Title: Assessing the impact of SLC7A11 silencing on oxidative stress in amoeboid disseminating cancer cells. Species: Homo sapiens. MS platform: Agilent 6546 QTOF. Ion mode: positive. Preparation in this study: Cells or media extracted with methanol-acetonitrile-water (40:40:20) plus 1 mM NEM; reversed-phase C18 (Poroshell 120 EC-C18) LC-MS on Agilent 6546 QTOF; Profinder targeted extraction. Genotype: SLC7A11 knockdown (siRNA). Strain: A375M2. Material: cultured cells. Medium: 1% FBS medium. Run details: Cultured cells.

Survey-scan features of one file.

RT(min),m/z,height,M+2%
1.80,396.885,9.1e3,-
1.85,824.713,5.4e3,-
1.87,202.924,1.7e4,-
1.92,216.897,6.2e3,-
1.93,846.694,5.8e3,-
1.95,200.928,1.1e4,-
2.00,109.942,1.3e4,-
2.00,118.927,9.4e3,-
2.00,228.923,5.7e3,-
2.02,214.927,2.2e4,-
2.03,394.840,5.4e3,-
2.05,626.770,1.0e4,-
2.05,236.909,5.8e3,-
2.07,218.910,9.2e3,-
2.07,212.879,9.0e3,-
2.07,396.897,8.2e3,-
2.07,252.865,6.2e3,-
2.07,271.916,5.4e3,-
2.12,434.843,2.0e4,-
2.13,314.878,6.2e3,-
2.15,450.809,1.3e4,-
2.15,224.885,9.5e3,-
2.18,176.979,8.7e3,-
2.18,642.737,6.4e3,-
2.22,802.731,7.4e3,-
2.22,440.860,6.1e3,-
2.23,406.852,8.2e3,-
2.27,117.931,1.5e4,-
2.28,326.868,5.7e3,-
2.28,200.900,5.4e3,-
2.30,278.905,9.3e3,-
2.30,216.921,5.3e3,-
2.32,230.889,1.2e4,-
2.33,396.891,7.4e3,-
2.33,233.890,7.3e3,-
2.35,302.891,1.1e4,-
2.37,444.799,7.1e3,-
2.42,218.889,1.1e4,-
2.47,414.840,1.1e4,-
2.47,808.748,5.2e3,-
2.50,214.927,2.1e4,-
2.50,456.825,1.0e4,-
2.52,321.872,6.3e3,-
2.52,174.877,5.2e3,-
2.53,246.934,2.0e4,-
2.53,126.936,1.1e4,-
2.53,258.881,9.3e3,-
2.53,959.959,6.9e3,-
2.53,304.886,6.8e3,-
2.53,648.752,6.4e3,-
2.53,236.909,5.8e3,-
2.55,242.916,8.4e3,-
2.60,185.892,5.3e3,-
2.60,320.851,5.2e3,-
2.62,298.869,1.8e4,-
2.62,780.756,5.3e3,-
2.63,252.865,6.1e3,-
2.63,824.719,5.2e3,-
2.65,376.903,5.9e3,-
2.67,396.887,9.3e3,-
2.67,406.854,6.9e3,-
2.67,144.101,5.5e3,-
2.70,118.947,1.4e4,-
2.70,217.913,1.1e4,-
2.70,206.928,7.0e3,-
2.70,375.904,5.9e3,-
2.72,396.873,2.2e4,-
2.72,282.891,1.9e4,19
2.72,220.921,9.1e3,-
2.72,208.908,7.1e3,-
2.72,316.880,6.2e3,-
2.72,418.855,6.2e3,-
2.72,572.834,5.7e3,-
2.72,610.782,5.4e3,-
2.73,162.919,8.4e3,-
2.73,216.950,7.9e3,-
2.73,378.863,5.7e3,-
2.73,594.805,5.3e3,61
2.75,210.923,1.2e4,-
2.75,189.934,1.1e4,-
2.75,210.425,1.0e4,-
2.75,464.847,9.5e3,-
2.75,180.938,9.2e3,-
2.77,182.927,1.6e4,-
2.77,334.901,6.7e3,-
2.77,344.097,5.5e3,-
2.79,111.459,1.6e4,-
2.79,200.919,1.2e4,-
2.79,244.945,8.3e3,-
2.79,239.976,8.2e3,-
2.79,103.943,6.6e3,-
2.79,119.963,6.5e3,-
2.79,419.842,5.4e3,-
2.80,308.891,9.7e3,-
2.80,221.955,7.8e3,-
2.80,124.961,6.6e3,-
2.80,104.940,6.5e3,-
2.80,165.459,6.0e3,-
2.80,466.845,5.6e3,-
2.80,532.820,5.6e3,-
2.82,111.957,1.6e4,-
2.82,101.953,1.4e4,-
2.82,286.914,1.2e4,61
2.82,131.471,9.5e3,-
2.82,102.951,8.1e3,-
2.82,288.897,7.8e3,-
2.82,397.872,7.0e3,-
2.82,201.918,6.7e3,-
2.82,418.842,6.6e3,-
2.82,297.906,6.2e3,-
2.82,336.887,6.0e3,-
2.82,244.412,5.4e3,-
2.82,236.922,5.3e3,-
2.84,209.925,2.0e4,-
2.84,115.956,9.1e3,-
2.84,309.391,6.7e3,-
2.84,268.947,5.7e3,-
2.84,221.909,5.6e3,-
2.84,190.899,5.2e3,-
2.85,100.963,2.6e4,-
2.85,307.941,1.8e4,-
2.85,144.946,1.6e4,-
2.85,220.909,1.5e4,-
2.85,130.948,1.2e4,-
2.85,334.889,1.0e4,-
2.85,243.912,9.1e3,-
2.85,145.944,8.9e3,-
2.85,309.890,8.2e3,-
2.85,309.938,7.9e3,-
2.85,143.969,7.4e3,-
2.85,145.446,7.1e3,-
2.85,335.889,6.4e3,-
2.85,206.893,5.6e3,-
2.87,111.009,2.1e4,-
2.87,138.972,2.1e4,-
2.87,266.926,1.6e4,-
2.87,112.006,1.6e4,-
2.87,109.963,1.3e4,-
2.87,120.953,1.1e4,-
2.87,222.941,8.0e3,-
2.87,448.868,7.9e3,-
2.87,142.922,7.7e3,-
2.87,140.970,7.6e3,-
2.87,308.941,7.1e3,-
2.87,244.910,7.0e3,-
2.87,139.973,6.4e3,-
2.87,238.920,6.1e3,-
2.87,183.972,5.6e3,-
2.87,278.899,5.3e3,-
2.89,282.908,5.3e3,-
2.90,218.930,1.5e4,-
2.90,222.888,1.1e4,-
2.90,498.919,6.3e3,-
2.92,384.965,2.5e4,-
2.92,428.929,1.3e4,-
2.92,144.101,9.3e3,-
2.92,218.185,7.9e3,-
2.92,220.934,6.6e3,-
2.92,310.890,6.3e3,-
2.94,496.914,9.6e3,-
2.94,356.905,8.0e3,-
2.94,126.127,8.0e3,-
2.94,263.145,5.2e3,-
2.95,272.943,1.7e4,-
2.95,164.920,1.5e4,-
2.95,408.918,1.2e4,-
2.95,816.841,8.1e3,-
2.95,400.860,7.9e3,-
2.95,680.866,7.2e3,-
2.95,604.824,7.2e3,-
2.95,740.797,7.0e3,-
2.95,544.891,6.4e3,-
2.95,536.833,6.4e3,-
2.95,672.812,6.4e3,-
2.95,340.931,6.2e3,-
2.95,612.879,6.1e3,-
2.95,204.956,6.0e3,-
2.97,264.898,2.1e4,-
2.97,354.867,2.1e4,-
2.97,490.841,1.9e4,-
2.97,906.821,1.5e4,-
2.97,422.854,1.5e4,-
2.97,558.829,1.4e4,-
2.97,626.815,1.2e4,-
2.97,748.854,8.7e3,-
2.97,898.764,7.5e3,-
2.97,332.884,7.4e3,-
2.97,808.785,6.9e3,-
2.97,468.849,6.9e3,-
2.97,944.758,6.8e3,-
2.97,302.854,6.7e3,-
2.97,191.076,6.1e3,-
2.97,876.774,5.5e3,-
2.97,966.749,5.4e3,-
2.97,438.829,5.3e3,-
2.97,884.829,5.3e3,-
2.97,370.841,5.2e3,-
2.99,362.925,2.6e4,-
2.99,158.963,2.5e4,-
2.99,566.886,2.4e4,-
